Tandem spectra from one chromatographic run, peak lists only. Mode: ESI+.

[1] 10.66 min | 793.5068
793.508;1.000
198.977;0.505
685.430;0.180
511.261;0.127
301.221;0.125
463.229;0.099
791.506;0.097
512.284;0.077
290.335;0.075
482.846;0.068
791.357;0.068
722.566;0.066
791.670;0.064
310.298;0.057
663.476;0.057
236.150;0.055
313.270;0.055
338.145;0.053
516.305;0.053
790.598;0.053
688.501;0.051
345.202;0.048
489.276;0.048
707.413;0.048
411.086;0.046
434.361;0.046
437.195;0.046
456.340;0.046

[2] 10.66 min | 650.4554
650.450;1.000
647.427;0.230
648.762;0.216
396.220;0.194
648.129;0.167
648.461;0.158
347.932;0.153
547.265;0.135
565.549;0.135
178.093;0.126
632.565;0.126
274.155;0.108
438.249;0.108
646.473;0.108
253.147;0.104
320.254;0.104
319.194;0.099
513.417;0.099
257.128;0.095
439.223;0.095
645.602;0.095
539.331;0.090
620.423;0.090
647.564;0.090
436.276;0.077
552.272;0.077
506.364;0.072
545.254;0.072

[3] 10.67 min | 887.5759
591.266;1.000
887.578;0.805
609.281;0.667
592.271;0.425
885.764;0.396
237.003;0.253
804.279;0.247
531.250;0.218
624.335;0.213
676.163;0.195
766.516;0.195
524.409;0.190
552.227;0.190
593.289;0.190
597.380;0.178
486.206;0.172
523.840;0.172
559.239;0.172
713.802;0.172
721.812;0.172
690.979;0.167
754.386;0.155
875.933;0.155
885.145;0.155
420.340;0.149
560.346;0.149
610.293;0.149
803.411;0.144

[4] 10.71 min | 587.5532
587.555;1.000
545.343;0.071
283.264;0.062
584.857;0.062
585.446;0.062
584.580;0.060
567.536;0.058
307.225;0.054
337.155;0.054
389.320;0.052
549.071;0.052
581.302;0.047
450.301;0.045
583.548;0.045
543.416;0.043
449.354;0.041
499.388;0.041
264.281;0.039
419.164;0.039
541.435;0.039
341.011;0.034
421.164;0.034
253.299;0.032
543.543;0.030
280.951;0.028
540.442;0.028
565.549;0.028
584.426;0.028

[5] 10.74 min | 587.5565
587.553;1.000
173.076;0.071
571.436;0.063
284.263;0.061
305.206;0.056
543.365;0.052
585.431;0.050
293.220;0.048
566.853;0.048
457.348;0.044
306.878;0.042
417.313;0.040
455.347;0.040
411.267;0.038
291.066;0.033
307.247;0.033
527.362;0.033
584.581;0.033
363.136;0.027
369.247;0.025
387.147;0.023
552.362;0.023
192.866;0.021
583.563;0.015
584.888;0.015

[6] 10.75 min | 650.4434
650.443;1.000
647.443;0.276
347.195;0.157
305.183;0.146
288.123;0.135
648.491;0.130
401.373;0.124
545.566;0.124
272.153;0.119
335.209;0.119
381.262;0.114
282.278;0.103
376.287;0.097
413.260;0.097
648.677;0.097
344.066;0.092
420.209;0.092
594.859;0.092
592.343;0.086
648.756;0.081
606.184;0.076
559.471;0.070
647.061;0.070
587.435;0.065
647.766;0.065
606.404;0.059
371.136;0.054
396.218;0.049

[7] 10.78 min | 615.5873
615.581;1.000
612.565;0.187
161.113;0.160
283.299;0.155
590.002;0.155
441.310;0.144
613.363;0.144
326.351;0.139
532.248;0.134
295.210;0.128
356.317;0.128
613.519;0.128
335.232;0.118
455.850;0.118
328.335;0.112
337.143;0.112
311.305;0.107
409.201;0.107
502.384;0.096
534.574;0.096
611.516;0.096
378.318;0.091
551.389;0.091
554.281;0.080
375.261;0.075
473.285;0.075
569.573;0.075
599.454;0.064

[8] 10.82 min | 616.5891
616.585;1.000
217.105;0.453
379.174;0.349
613.362;0.349
613.539;0.340
313.310;0.255
614.799;0.255
512.349;0.245
599.345;0.236
601.360;0.226
284.263;0.217
589.259;0.217
270.924;0.208
293.723;0.198
344.267;0.198
562.340;0.198
612.888;0.198
614.516;0.198
325.189;0.189
441.313;0.189
599.501;0.189
537.319;0.179
570.289;0.179
513.359;0.170
545.378;0.170
335.243;0.160
519.342;0.160
575.491;0.160

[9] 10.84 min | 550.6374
550.634;1.000
298.346;0.327
547.350;0.293
283.157;0.213
180.107;0.173
548.332;0.173
546.982;0.160
378.268;0.153
189.131;0.147
255.230;0.133
315.356;0.133
400.276;0.133
443.214;0.133
546.460;0.133
416.181;0.127
441.299;0.127
482.258;0.127
453.078;0.120
508.992;0.120
530.470;0.120
265.173;0.113
548.517;0.113
399.243;0.107
414.285;0.107
503.385;0.107
531.528;0.107
547.176;0.100
270.284;0.087

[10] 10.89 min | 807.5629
807.569;1.000
511.304;0.219
165.070;0.197
805.020;0.172
803.773;0.150
804.649;0.142
805.889;0.139
453.186;0.135
676.328;0.128
737.378;0.120
585.459;0.117
653.775;0.109
707.430;0.106
289.011;0.102
216.993;0.099
422.316;0.095
615.622;0.091
432.781;0.088
484.332;0.088
761.529;0.088
762.515;0.088
803.550;0.088
377.314;0.084
491.499;0.077
649.008;0.077
500.329;0.073
569.360;0.073
631.491;0.073

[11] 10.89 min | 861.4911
793.498;1.000
794.509;0.444
858.001;0.324
583.702;0.305
754.561;0.278
791.501;0.252
859.163;0.245
842.604;0.225
442.234;0.212
840.398;0.212
549.415;0.199
756.349;0.199
832.305;0.185
311.136;0.179
441.301;0.179
814.052;0.179
380.217;0.172
774.247;0.172
479.197;0.166
553.381;0.166
646.931;0.166
795.519;0.166
273.153;0.159
834.550;0.159
842.043;0.159
858.694;0.159
653.530;0.152
847.528;0.152

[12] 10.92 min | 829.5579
829.551;1.000
689.020;0.273
825.663;0.273
827.559;0.266
703.976;0.253
529.326;0.247
790.921;0.247
651.435;0.227
809.331;0.221
724.555;0.208
573.297;0.201
686.228;0.201
732.815;0.201
683.659;0.182
707.481;0.182
827.126;0.182
574.941;0.175
754.649;0.175
767.693;0.175
455.279;0.169
311.159;0.162
584.256;0.162
826.523;0.162
495.379;0.156
650.454;0.156
652.459;0.156
717.554;0.156
721.607;0.156

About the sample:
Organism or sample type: Cyanobacteria
Instrument: microTOF LC
Preparation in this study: Crude extracts and 75% and 100% MeOH fractions after C8 chromatography; analysed by LC-MS on a microTOF LC instrument.
Setting: freshwater
Material: culture extract
Method: microTOF LC
Project: Freshwater Cyanobacteria Crudes and Fractions University of Hawaii at Manoa
Repository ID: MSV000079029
